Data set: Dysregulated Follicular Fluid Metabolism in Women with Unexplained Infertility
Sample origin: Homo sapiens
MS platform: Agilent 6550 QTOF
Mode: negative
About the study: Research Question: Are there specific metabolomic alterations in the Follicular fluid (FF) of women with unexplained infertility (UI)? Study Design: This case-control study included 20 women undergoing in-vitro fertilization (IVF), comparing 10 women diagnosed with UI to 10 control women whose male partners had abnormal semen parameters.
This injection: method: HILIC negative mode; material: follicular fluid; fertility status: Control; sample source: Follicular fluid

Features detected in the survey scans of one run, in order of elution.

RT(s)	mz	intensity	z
371	706.028	8.8e2	-
371	884.031	8.6e2	-
371	883.030	8.5e2	-
371	786.033	8.4e2	-
371	121.026	8.2e2	-
371	703.017	8.1e2	-
371	659.021	8.0e2	-
371	750.028	7.9e2	-
371	774.030	7.9e2	-
371	683.011	7.8e2	-
371	699.013	7.7e2	-
371	761.018	7.7e2	-
371	770.029	7.6e2	-
371	733.026	7.6e2	-
371	697.023	7.5e2	-
371	723.020	7.4e2	-
371	806.033	7.4e2	-
371	748.017	6.5e2	-
373	207.043	1.3e3	-
373	843.036	1.1e3	1
373	909.042	1.1e3	-
373	400.113	1.1e3	-
373	783.023	1.1e3	1
373	847.035	1.1e3	-
373	759.024	1.1e3	-
373	921.033	1.0e3	-
373	862.038	1.0e3	-
373	941.035	9.9e2	-
373	841.027	9.9e2	1
373	871.035	9.8e2	-
373	709.022	9.7e2	-
373	832.032	9.6e2	-
373	868.041	9.1e2	-
373	840.036	9.1e2	-
373	872.040	8.9e2	-
373	914.035	8.9e2	-
373	805.030	8.8e2	-
373	729.020	8.8e2	-
373	852.030	8.8e2	-
373	319.000	8.7e2	-
373	948.034	8.6e2	-
373	920.046	8.6e2	-
373	796.036	8.4e2	-
373	641.011	8.3e2	-
373	677.018	8.2e2	1
373	755.028	8.2e2	-
373	780.027	8.1e2	-
373	772.032	8.0e2	-
373	888.025	7.9e2	-
373	732.029	7.4e2	-
373	781.018	7.4e2	-
373	665.014	7.2e2	-
373	968.044	6.9e2	-
374	125.896	1.6e3	-
374	901.035	1.3e3	-
374	811.029	1.2e3	1
374	171.017	1.2e3	-
374	983.037	1.1e3	-
374	874.035	1.1e3	-
374	787.026	1.1e3	1
374	947.041	1.1e3	1
374	910.040	1.0e3	-
374	912.039	1.0e3	-
374	777.028	1.0e3	-
374	899.040	1.0e3	1
374	815.024	1.0e3	-
374	745.026	1.0e3	-
374	861.031	9.9e2	-
374	851.026	9.9e2	-
374	791.022	9.9e2	-
374	771.029	9.7e2	-
374	848.033	9.7e2	-
374	824.032	9.5e2	-
374	740.018	9.2e2	-
374	793.017	9.0e2	-
374	810.027	8.8e2	-
374	928.033	8.6e2	-
374	763.023	8.5e2	-
374	932.035	8.5e2	-
374	820.020	8.5e2	-
374	828.034	8.4e2	-
374	681.024	8.4e2	-
374	766.028	8.0e2	-
374	794.032	7.7e2	-
374	725.026	7.6e2	-
374	800.030	7.5e2	-
374	236.995	7.5e2	-
374	691.012	7.2e2	-
374	747.020	7.2e2	-
374	695.012	5.7e2	-
377	123.899	1.8e3	-
377	305.025	1.2e3	-
377	973.039	1.1e3	-
377	311.090	1.1e3	-
377	162.999	8.3e2	-
377	898.029	8.0e2	-
377	701.022	7.4e2	-
377	639.017	7.2e2	-
377	653.022	6.8e2	-
377	717.015	6.6e2	-
380	145.057	1.6e3	-
380	286.114	1.4e3	-
380	166.998	1.3e3	-
380	137.023	8.4e2	-
380	776.023	8.3e2	-
380	181.009	8.1e2	-
380	711.011	8.1e2	-
380	790.028	8.0e2	-
380	213.001	6.5e2	-
380	119.032	6.4e2	-
381	833.014	9.3e2	1
381	333.101	7.0e2	-
381	433.167	6.7e2	-
381	866.025	6.0e2	-
381	401.119	5.9e2	-
382	390.119	1.4e3	-
382	319.084	1.4e3	-
382	431.166	1.1e3	-
382	337.919	8.4e2	-
382	457.178	8.3e2	-
382	681.006	8.2e2	-
382	659.008	6.7e2	-
382	857.024	6.6e2	-
384	334.138	1.2e3	-
384	502.204	8.8e2	-
387	289.064	1.5e3	-
387	116.925	1.3e3	-
387	461.157	9.6e2	-
387	174.054	8.8e2	-
387	245.037	5.9e2	-
387	905.028	5.2e2	-
391	233.999	1.2e3	-
391	279.063	9.2e2	-
391	249.969	8.4e2	-
391	573.239	7.6e2	-
391	351.087	6.1e2	-
391	995.032	5.5e2	-
393	265.088	1.2e3	-
393	573.486	1.2e3	-
393	359.062	1.1e3	-
393	143.031	1.0e3	-
393	231.083	1.0e3	-
393	327.018	1.0e3	-
393	405.174	9.5e2	-
393	549.317	9.4e2	-
393	499.235	8.4e2	-
393	141.063	7.6e2	-
393	163.019	7.4e2	-
393	601.312	7.0e2	-
393	256.053	6.8e2	-
393	503.202	5.3e2	-
393	188.052	4.8e2	-
393	851.012	4.1e2	-
395	169.830	1.7e3	-
395	402.132	1.1e3	-
395	296.075	9.4e2	-
395	174.037	9.1e2	-
395	349.184	6.9e2	-
395	473.165	5.7e2	-
395	236.100	5.7e2	-
395	127.000	5.6e2	-
395	602.302	4.9e2	-
395	306.051	3.8e2	-
398	545.244	1.5e3	-
398	530.198	1.2e3	-
398	115.000	1.1e3	-
398	474.206	1.1e3	-
398	275.048	9.7e2	-
398	132.896	9.6e2	-
398	318.088	9.0e2	-
398	277.048	7.8e2	-
398	361.088	7.3e2	-
398	414.138	7.3e2	-
398	424.088	7.2e2	-
398	198.950	6.7e2	-
398	601.231	6.5e2	-
398	361.143	5.8e2	-
398	544.210	5.5e2	-
398	387.094	5.5e2	-
398	241.102	5.4e2	-
398	855.011	5.3e2	-
398	230.982	5.2e2	-
398	547.242	5.1e2	-
398	925.022	4.9e2	-
398	821.017	4.5e2	-
402	146.078	7.7e2	-
402	210.969	7.2e2	-
402	476.203	6.7e2	-
402	617.290	6.7e2	-
402	371.101	5.9e2	-
402	154.012	5.4e2	-
402	426.090	5.3e2	-
402	771.013	5.2e2	-
402	997.026	5.1e2	-
402	588.289	4.8e2	-
404	421.090	1.1e3	-
404	497.242	8.7e2	-
404	661.318	7.3e2	-
404	196.806	6.0e2	-
404	187.019	5.5e2	-
